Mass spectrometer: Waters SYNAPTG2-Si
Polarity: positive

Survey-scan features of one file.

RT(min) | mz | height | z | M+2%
1.24 | 466.209 | 2.1e3 | - | -
1.24 | 588.159 | 1.9e3 | - | -
1.24 | 467.141 | 1.8e3 | - | -
1.24 | 137.393 | 1.2e3 | - | -
1.26 | 455.148 | 1.1e4 | 2 | -
1.26 | 524.699 | 1.0e4 | - | -
1.26 | 343.526 | 6.4e3 | 3 | -
1.26 | 463.137 | 6.3e3 | 2 | -
1.26 | 477.163 | 5.7e3 | 3 | -
1.26 | 464.142 | 5.5e3 | 2 | -
1.26 | 487.144 | 5.1e3 | 2 | -
1.26 | 532.685 | 3.4e3 | - | -
1.26 | 559.180 | 3.3e3 | 2 | -
1.26 | 557.169 | 3.2e3 | - | -
1.26 | 558.682 | 2.7e3 | - | -
1.26 | 535.682 | 2.7e3 | - | -
1.26 | 532.171 | 2.6e3 | - | -
1.26 | 558.171 | 2.4e3 | - | -
1.26 | 580.170 | 2.3e3 | - | -
1.26 | 553.168 | 2.3e3 | - | -
1.26 | 412.114 | 2.1e3 | - | -
1.26 | 344.355 | 2.0e3 | - | -
1.26 | 190.054 | 1.8e3 | - | -
1.26 | 534.180 | 1.7e3 | - | -
1.26 | 344.524 | 1.7e3 | - | -
1.26 | 556.166 | 1.6e3 | 2 | -
1.26 | 425.638 | 1.6e3 | - | -
1.26 | 566.160 | 1.4e3 | - | -
1.26 | 212.075 | 1.3e3 | - | -
1.26 | 466.144 | 1.3e3 | - | -
1.28 | 380.096 | 8.0e3 | - | -
1.28 | 395.124 | 5.7e3 | 2 | -
1.28 | 173.092 | 5.6e3 | - | -
1.28 | 486.139 | 5.0e3 | 2 | -
1.28 | 536.178 | 4.8e3 | 2 | -
1.28 | 533.184 | 4.6e3 | 2 | -
1.28 | 399.144 | 3.1e3 | - | -
1.28 | 414.151 | 2.7e3 | 2 | -
1.28 | 426.093 | 2.6e3 | - | -
1.28 | 248.059 | 2.5e3 | - | -
1.28 | 255.602 | 2.5e3 | - | -
1.28 | 544.165 | 2.4e3 | 2 | -
1.28 | 397.119 | 2.4e3 | - | -
1.28 | 579.165 | 2.3e3 | 2 | -
1.28 | 514.205 | 2.0e3 | - | -
1.28 | 263.328 | 1.2e3 | - | -
1.29 | 572.778 | 1.0e4 | - | -
1.29 | 498.089 | 3.2e3 | - | -
1.29 | 459.164 | 2.1e3 | - | -
1.31 | 381.083 | 7.4e3 | - | -
1.31 | 335.146 | 6.2e3 | - | -
1.31 | 335.096 | 4.5e3 | - | -
1.31 | 499.084 | 2.8e3 | 1 | -
1.31 | 376.146 | 2.1e3 | - | -
1.31 | 335.030 | 2.0e3 | - | -
1.31 | 407.038 | 1.7e3 | - | -
1.31 | 165.000 | 1.5e3 | - | -
1.33 | 473.676 | 4.7e3 | - | -
1.33 | 483.657 | 3.0e3 | - | -
1.33 | 421.080 | 2.3e3 | - | -
1.33 | 481.159 | 1.4e3 | - | -
1.33 | 408.162 | 1.3e3 | - | -
1.33 | 492.146 | 1.2e3 | - | -
1.35 | 140.081 | 3.0e3 | - | -
1.35 | 235.066 | 2.0e3 | - | -
1.35 | 348.166 | 1.8e3 | - | -
1.35 | 437.084 | 1.6e3 | - | -
1.35 | 416.075 | 1.3e3 | - | -
1.35 | 443.156 | 1.2e3 | - | -
1.36 | 126.037 | 1.2e4 | - | -
1.36 | 146.043 | 1.0e4 | - | -
1.36 | 124.053 | 8.7e3 | - | -
1.36 | 81.045 | 6.1e3 | - | -
1.36 | 133.295 | 4.5e3 | - | -
1.36 | 265.447 | 3.0e3 | - | -
1.36 | 149.081 | 2.9e3 | - | -
1.36 | 134.559 | 2.8e3 | - | -
1.36 | 321.651 | 2.4e3 | - | -
1.36 | 85.010 | 1.4e3 | - | -
1.36 | 433.076 | 1.2e3 | - | -
1.38 | 318.023 | 1.9e3 | - | -
1.38 | 324.156 | 1.6e3 | - | -
1.38 | 221.086 | 1.5e3 | - | -
1.38 | 124.023 | 1.4e3 | - | -
1.38 | 97.010 | 1.3e3 | - | -
1.40 | 525.081 | 6.4e3 | 1 | 30
1.40 | 495.055 | 3.5e3 | - | -
1.40 | 332.999 | 3.1e3 | 1 | -
1.40 | 249.085 | 2.4e3 | - | -
1.40 | 427.076 | 2.4e3 | - | -
1.40 | 302.625 | 1.7e3 | - | -
1.41 | 481.085 | 5.1e3 | 1 | -
1.41 | 392.679 | 2.9e3 | 2 | -
1.41 | 483.093 | 1.9e3 | - | -
1.43 | 213.768 | 8.6e3 | 3 | -
1.43 | 203.151 | 6.5e3 | - | -
1.43 | 319.115 | 5.9e3 | - | -
1.43 | 279.055 | 4.3e3 | - | -
1.43 | 311.118 | 2.4e3 | - | -
1.43 | 492.651 | 1.8e3 | - | -
1.43 | 498.661 | 1.7e3 | - | -
1.43 | 347.031 | 1.6e3 | - | -
1.43 | 486.668 | 1.5e3 | - | -
1.43 | 208.064 | 1.5e3 | - | -
1.43 | 475.095 | 1.4e3 | - | -
1.43 | 262.119 | 1.2e3 | - | -
1.43 | 304.571 | 1.2e3 | - | -
1.43 | 494.658 | 1.2e3 | - | -
1.45 | 287.126 | 9.1e3 | 1 | -
1.45 | 480.662 | 8.1e3 | 2 | -
1.45 | 473.677 | 7.8e3 | 2 | -
1.45 | 390.631 | 7.2e3 | 2 | -
1.45 | 452.682 | 5.7e3 | 2 | -
1.45 | 207.058 | 5.1e3 | 2 | -
1.45 | 506.658 | 4.1e3 | 2 | -
1.45 | 215.048 | 4.1e3 | 1 | -
1.45 | 231.581 | 4.1e3 | - | -
1.45 | 360.153 | 3.4e3 | - | -
1.45 | 414.159 | 3.4e3 | 2 | -
1.45 | 305.077 | 3.0e3 | - | -
1.45 | 553.700 | 2.8e3 | - | -
1.45 | 484.662 | 2.7e3 | - | -
1.45 | 198.054 | 2.3e3 | - | -
1.45 | 148.134 | 2.1e3 | - | -
1.45 | 491.648 | 2.1e3 | - | -
1.45 | 488.178 | 1.8e3 | - | -
1.45 | 416.629 | 1.8e3 | 2 | -
1.45 | 484.158 | 1.6e3 | - | -
1.45 | 514.649 | 1.5e3 | - | -
1.45 | 252.058 | 1.4e3 | - | -
1.45 | 424.619 | 1.4e3 | 2 | -
1.45 | 415.163 | 1.3e3 | - | -
1.45 | 393.633 | 1.2e3 | - | -
1.47 | 255.100 | 8.3e3 | - | -
1.47 | 269.060 | 4.0e3 | - | -
1.47 | 259.130 | 3.6e3 | - | -
1.47 | 398.616 | 2.4e3 | - | -
1.47 | 273.583 | 2.3e3 | - | -
1.47 | 247.075 | 2.1e3 | - | -
1.47 | 284.615 | 2.0e3 | - | -
1.47 | 263.062 | 1.5e3 | - | -
1.48 | 378.665 | 3.3e3 | 2 | -
1.48 | 245.051 | 1.5e3 | - | -
1.48 | 111.009 | 1.2e3 | - | -
1.50 | 451.193 | 5.7e3 | - | -
1.50 | 382.521 | 3.3e3 | - | -
1.50 | 266.032 | 1.9e3 | - | -
1.50 | 182.033 | 1.9e3 | - | -
1.50 | 252.778 | 1.6e3 | - | -
1.50 | 299.122 | 1.4e3 | - | -
1.52 | 275.124 | 5.3e3 | - | -
1.52 | 174.044 | 3.5e3 | 1 | 43
1.52 | 144.021 | 2.8e3 | - | -
1.52 | 295.071 | 1.2e3 | - | -
1.55 | 277.042 | 8.8e3 | 1 | -
1.55 | 197.047 | 7.9e3 | 2 | -
1.55 | 297.085 | 7.4e3 | 2 | -
1.55 | 479.075 | 6.2e3 | 1 | -
1.55 | 411.108 | 5.3e3 | - | -
1.55 | 324.081 | 5.0e3 | - | -
1.55 | 238.431 | 4.6e3 | 3 | -
1.55 | 228.038 | 4.4e3 | - | -
1.55 | 304.576 | 3.3e3 | - | -
1.55 | 357.646 | 2.8e3 | 2 | -
1.55 | 439.105 | 2.5e3 | - | -
1.55 | 315.058 | 2.3e3 | 1 | -
1.55 | 474.093 | 2.2e3 | - | -
1.55 | 288.079 | 1.9e3 | - | -
1.55 | 287.581 | 1.9e3 | - | -
1.55 | 188.042 | 1.8e3 | - | -
1.55 | 171.013 | 1.8e3 | - | -
1.55 | 293.018 | 1.8e3 | - | -
1.55 | 224.128 | 1.7e3 | - | -
1.55 | 307.069 | 1.7e3 | - | -
1.55 | 413.090 | 1.6e3 | - | -
1.55 | 201.099 | 1.4e3 | - | -
1.55 | 422.158 | 1.3e3 | - | -
1.55 | 291.059 | 1.3e3 | - | -
1.55 | 490.073 | 1.3e3 | - | -
1.56 | 233.771 | 1.1e4 | 3 | -
1.56 | 205.035 | 7.2e3 | 2 | -
1.56 | 399.182 | 4.4e3 | - | -
1.56 | 220.050 | 4.1e3 | 2 | -
1.56 | 473.080 | 2.4e3 | - | -
1.56 | 524.215 | 2.3e3 | - | -
1.56 | 266.455 | 2.0e3 | - | -
1.56 | 345.017 | 1.9e3 | - | -
1.56 | 418.158 | 1.8e3 | - | -
1.56 | 244.063 | 1.6e3 | - | -
1.56 | 140.069 | 1.5e3 | - | -
1.56 | 167.035 | 1.3e3 | - | -
1.56 | 385.167 | 1.2e3 | - | -
1.58 | 382.186 | 7.0e3 | - | -
1.58 | 277.140 | 2.4e3 | - | -
1.58 | 189.100 | 1.6e3 | - | -
1.58 | 202.067 | 1.4e3 | - | -
1.60 | 294.004 | 5.3e3 | 1 | -
1.60 | 365.204 | 3.1e3 | - | -
1.60 | 461.179 | 2.6e3 | 1 | -
1.60 | 291.081 | 1.5e3 | - | -
